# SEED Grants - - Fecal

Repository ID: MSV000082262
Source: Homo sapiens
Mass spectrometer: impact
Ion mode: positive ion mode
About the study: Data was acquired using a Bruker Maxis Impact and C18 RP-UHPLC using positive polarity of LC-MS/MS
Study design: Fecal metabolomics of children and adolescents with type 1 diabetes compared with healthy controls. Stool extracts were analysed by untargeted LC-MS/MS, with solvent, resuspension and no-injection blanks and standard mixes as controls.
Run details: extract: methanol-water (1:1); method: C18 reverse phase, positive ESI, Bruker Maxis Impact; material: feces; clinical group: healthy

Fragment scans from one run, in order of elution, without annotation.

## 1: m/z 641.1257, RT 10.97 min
very strong: m/z 283.2677, 311.2993, 438.2946, 638.1027, 638.4406, 638.6166
strong: m/z 409.2741, 447.2992, 638.7690, 639.1060

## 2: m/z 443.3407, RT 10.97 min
very strong: m/z 443.3419
medium: m/z 129.9897, 179.0671, 389.1770, 441.3288
weak: m/z 259.0356

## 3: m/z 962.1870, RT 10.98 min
very strong: m/z 960.6808
strong: m/z 962.1871
weak: m/z 959.6675, 960.1795

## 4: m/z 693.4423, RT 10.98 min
very strong: m/z 648.1177, 648.4521, 648.7875
strong: m/z 216.9278, 226.9546, 649.1228, 691.4730, 691.8052
medium: m/z 158.9695, 649.4504

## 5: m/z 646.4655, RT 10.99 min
very strong: m/z 337.1109
strong: m/z 380.2528, 389.2562, 409.2740, 438.2948, 447.2987, 467.3143, 505.3439, 563.3853, 621.4266

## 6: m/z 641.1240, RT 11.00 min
very strong: m/z 283.2684, 311.3005, 409.2738, 638.4387, 638.6144
strong: m/z 438.2942, 447.3037, 467.3191, 638.1030, 638.7758

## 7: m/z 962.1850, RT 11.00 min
very strong: m/z 960.6809
strong: m/z 962.1871
weak: m/z 959.6732, 960.1749, 960.4873

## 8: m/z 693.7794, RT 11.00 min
very strong: m/z 648.1193, 648.4552, 648.7847, 691.8092
strong: m/z 216.9242, 226.9554, 649.1228, 691.4723, 692.1420
medium: m/z 649.4631

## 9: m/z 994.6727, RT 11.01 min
very strong: m/z 960.6814, 961.1839, 961.6830
strong: m/z 962.1821
medium: m/z 226.9576, 962.6878
weak: m/z 430.9247, 960.4687, 960.8001, 963.1820

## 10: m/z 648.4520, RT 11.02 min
very strong: m/z 648.4521
weak: m/z 337.1094

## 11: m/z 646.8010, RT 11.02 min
very strong: m/z 337.1099
strong: m/z 117.0931, 389.2555, 409.2760, 438.2921, 447.2976, 467.3134, 505.3409, 563.3850, 621.4278

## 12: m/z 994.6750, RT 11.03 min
very strong: m/z 960.6801, 961.1820, 961.6824
strong: m/z 962.1867
medium: m/z 226.9549, 962.6835
weak: m/z 960.5362, 961.0446, 963.1909, 963.6880

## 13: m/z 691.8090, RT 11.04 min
very strong: m/z 648.1188, 648.4515, 648.7861
strong: m/z 216.9276, 226.9558, 649.1235, 691.8074
medium: m/z 649.4544, 667.4594, 667.8010

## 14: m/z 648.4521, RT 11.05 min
very strong: m/z 648.4519
weak: m/z 337.1103

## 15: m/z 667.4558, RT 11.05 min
very strong: m/z 648.1178, 648.4524, 648.7859
strong: m/z 311.2990, 649.1213, 667.4653
medium: m/z 309.2846, 312.3035, 649.4512, 664.6346

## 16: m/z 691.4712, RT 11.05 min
very strong: m/z 648.1183, 648.4520, 648.7894, 691.4724
strong: m/z 216.9259, 226.9548, 649.1233, 667.1285, 667.4650, 667.7999

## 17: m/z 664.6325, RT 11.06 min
very strong: m/z 309.2837, 311.3002, 664.6331
strong: m/z 158.9690, 226.9558, 310.2854, 447.2990, 648.1197, 648.4531
medium: m/z 312.3040

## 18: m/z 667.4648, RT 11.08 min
very strong: m/z 648.1176, 648.4523, 648.7867, 667.4639
strong: m/z 311.2990, 649.1207
medium: m/z 309.2841, 312.3005, 664.6321, 665.6335

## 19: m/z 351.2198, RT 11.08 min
very strong: m/z 351.2204
strong: m/z 349.2063
medium: m/z 90.9789, 216.9232, 331.1891, 333.2094

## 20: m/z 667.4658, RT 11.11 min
very strong: m/z 648.1166, 648.4510, 667.4649
strong: m/z 309.2843, 311.2994, 648.7862
medium: m/z 226.9568, 649.1231, 664.6312, 665.6384

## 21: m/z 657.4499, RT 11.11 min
very strong: m/z 657.4470
strong: m/z 389.2553, 438.3008, 447.2962, 505.3482, 563.3872, 621.4293
medium: m/z 226.9528, 409.2715, 496.3369

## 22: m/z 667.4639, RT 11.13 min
very strong: m/z 667.4645
strong: m/z 648.1190, 648.4526
medium: m/z 309.2837, 311.2991, 648.7872, 649.1239, 664.6322
weak: m/z 226.9533, 665.6360

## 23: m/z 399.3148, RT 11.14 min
very strong: m/z 399.3141
medium: m/z 129.9894
weak: m/z 90.9777, 158.9657, 396.4593, 397.2944

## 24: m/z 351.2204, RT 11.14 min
very strong: m/z 351.2188
strong: m/z 349.2015
medium: m/z 158.9696, 217.0840, 333.2089

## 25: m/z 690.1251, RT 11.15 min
very strong: m/z 667.4638, 667.7977, 668.1343
strong: m/z 226.9552, 648.1180, 648.4529, 666.7953, 667.1257, 668.4698
medium: m/z 668.8046

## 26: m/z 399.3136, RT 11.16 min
very strong: m/z 399.3146
medium: m/z 90.9783, 129.9874
weak: m/z 396.4688, 397.2996

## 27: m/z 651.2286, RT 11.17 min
very strong: m/z 648.1171, 648.4515, 648.7859
strong: m/z 337.1098, 649.1208
medium: m/z 649.4550
weak: m/z 338.1118, 648.5885, 648.6703

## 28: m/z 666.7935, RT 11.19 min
very strong: m/z 666.7925
strong: m/z 309.2839, 311.2987, 648.1182, 648.4504, 664.6321
medium: m/z 226.9553, 312.3026, 648.7899, 663.4716

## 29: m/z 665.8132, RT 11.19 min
very strong: m/z 309.2843, 311.2987
strong: m/z 226.9556, 310.2850, 312.3022, 648.1180, 648.4496, 663.4756
medium: m/z 409.2762, 438.2969

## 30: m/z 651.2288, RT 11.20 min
very strong: m/z 648.1166, 648.4517, 648.7860
strong: m/z 337.1086, 649.1207
medium: m/z 338.1131, 649.4542
weak: m/z 226.9543, 648.5753, 648.6819

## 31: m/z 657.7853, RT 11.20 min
very strong: m/z 657.7856
strong: m/z 226.9564, 380.2535, 389.2607, 409.2743, 438.2936, 467.3137
medium: m/z 351.2325, 496.3367, 525.3599

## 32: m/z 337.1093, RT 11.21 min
very strong: m/z 337.1096
medium: m/z 335.1899
weak: m/z 335.2254

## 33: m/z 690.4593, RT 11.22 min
very strong: m/z 667.4631, 667.7982, 668.1310
strong: m/z 668.4674
medium: m/z 666.7875, 667.1256, 668.8030
weak: m/z 216.9243, 226.9550, 669.1333

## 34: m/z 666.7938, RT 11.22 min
very strong: m/z 666.7919
strong: m/z 309.2823, 311.2988, 664.6334
medium: m/z 226.9552, 312.3008, 621.4286, 648.1204, 648.4480, 663.4755

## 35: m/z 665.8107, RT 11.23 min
very strong: m/z 309.2836, 311.2993
strong: m/z 226.9547, 312.3014, 389.2544, 447.2975, 467.3165, 505.3371, 663.4711
medium: m/z 310.2900

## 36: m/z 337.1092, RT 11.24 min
very strong: m/z 337.1087
medium: m/z 335.1875
weak: m/z 267.1593

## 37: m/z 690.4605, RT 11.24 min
very strong: m/z 667.4636, 667.7977, 668.1329
strong: m/z 668.4669
medium: m/z 668.8019
weak: m/z 216.9260, 226.9538, 666.7892, 667.1255, 669.1312

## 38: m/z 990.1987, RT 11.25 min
very strong: m/z 990.2009
weak: m/z 117.0930, 186.1245, 226.9541, 243.9450, 430.9152, 447.2949, 447.9081, 960.6603, 988.6896

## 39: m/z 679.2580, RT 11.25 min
very strong: m/z 365.1403
strong: m/z 337.1093, 366.1440, 447.2976
medium: m/z 117.0924, 389.2559, 438.2973, 505.3357, 563.3813, 621.4256

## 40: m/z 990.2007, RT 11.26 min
very strong: m/z 990.2009
weak: m/z 226.9543, 362.9322, 430.9206, 447.9081, 505.3388, 960.6822, 988.6160, 988.6870

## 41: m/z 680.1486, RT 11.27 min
very strong: m/z 365.1414
strong: m/z 337.1090, 366.1458
medium: m/z 226.9567, 338.1134, 389.2568, 447.2980, 505.3400, 563.3813, 621.4246

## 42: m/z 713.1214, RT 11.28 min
very strong: m/z 667.4651, 667.7980, 668.1346
strong: m/z 668.4689, 710.8198, 711.1543, 711.4888
medium: m/z 226.9557, 668.8056, 710.4843

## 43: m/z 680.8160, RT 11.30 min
very strong: m/z 365.1413
strong: m/z 337.1096, 366.1429, 447.3022
medium: m/z 338.1108, 389.2565, 409.2704, 505.3409, 563.3857, 621.4260

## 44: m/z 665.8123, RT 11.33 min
very strong: m/z 309.2837, 311.2989
strong: m/z 226.9539, 389.2544, 409.2722, 438.2960, 447.2970, 496.3367, 505.3419, 663.4695

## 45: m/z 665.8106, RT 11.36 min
very strong: m/z 309.2834, 311.2992
strong: m/z 226.9534, 310.2868, 389.2564, 447.2988, 467.3130, 505.3413, 563.3823, 663.4734

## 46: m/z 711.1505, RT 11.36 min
very strong: m/z 667.4619, 667.7975, 668.1317
strong: m/z 668.4674, 686.1375, 686.4708, 686.8116, 687.1458, 711.1522
medium: m/z 365.1384

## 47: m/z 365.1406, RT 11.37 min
very strong: m/z 90.9769, 365.1402
strong: m/z 158.9664, 226.9550
medium: m/z 105.0330, 161.0182, 243.1019

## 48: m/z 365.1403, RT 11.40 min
very strong: m/z 90.9777, 365.1399
strong: m/z 158.9664
medium: m/z 105.0346, 226.9533, 243.1037
weak: m/z 129.9882, 159.9695, 161.0201, 363.2447

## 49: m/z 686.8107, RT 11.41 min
very strong: m/z 667.4632, 667.7977, 686.8100
strong: m/z 668.1313, 668.4655
medium: m/z 668.8000
weak: m/z 226.9568, 667.3564, 667.9163, 669.1321

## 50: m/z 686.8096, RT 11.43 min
very strong: m/z 686.8098
strong: m/z 667.4639, 667.7974, 668.1310
medium: m/z 668.4647
weak: m/z 265.9654, 667.9437, 668.0609, 668.8044, 683.4272

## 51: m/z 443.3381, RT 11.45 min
very strong: m/z 443.3389
medium: m/z 158.9671, 179.0695, 259.0411, 315.1037, 389.1748, 441.3323
weak: m/z 129.9898, 333.1148

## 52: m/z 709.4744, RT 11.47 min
very strong: m/z 686.8096, 687.1440, 687.4790
strong: m/z 365.1393, 686.4755, 687.8138
medium: m/z 667.4626, 667.7960, 686.1388, 707.4966

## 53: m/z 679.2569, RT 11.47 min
very strong: m/z 337.1079, 365.1406, 677.1272
strong: m/z 366.1427, 676.7934, 677.4645
medium: m/z 226.9544, 338.1124, 409.2700, 447.2978

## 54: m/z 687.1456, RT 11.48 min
very strong: m/z 687.1448
medium: m/z 667.4628, 667.7974, 668.1332
weak: m/z 438.2899, 467.3142, 668.4685, 668.8010, 685.4409

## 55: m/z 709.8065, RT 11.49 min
very strong: m/z 686.8084, 687.1452, 687.4793
strong: m/z 365.1399, 687.8126
medium: m/z 366.1422, 686.1417, 686.4746, 688.1488, 707.4958

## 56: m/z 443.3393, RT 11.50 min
very strong: m/z 443.3383
medium: m/z 129.9891, 179.0704, 259.0379, 333.1103, 389.1759, 441.3286
weak: m/z 90.9747, 158.9701, 337.1112

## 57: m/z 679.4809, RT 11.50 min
very strong: m/z 365.1399
strong: m/z 337.1086, 366.1454, 676.7906, 677.1307, 677.4645
medium: m/z 226.9547, 409.2692, 438.2929, 677.7954

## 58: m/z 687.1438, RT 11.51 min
very strong: m/z 687.1440
weak: m/z 667.4609, 667.7981, 668.1334, 668.4651, 685.4438

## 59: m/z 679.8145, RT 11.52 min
very strong: m/z 337.1073, 365.1398
strong: m/z 366.1433, 676.7944, 677.1289, 677.4625
medium: m/z 338.1129, 409.2709, 438.2928, 467.3153

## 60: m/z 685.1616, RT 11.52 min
very strong: m/z 438.2928, 667.4594, 667.7989
strong: m/z 380.2520, 389.2561, 447.2991, 467.3141, 621.4189, 668.1360, 679.4644
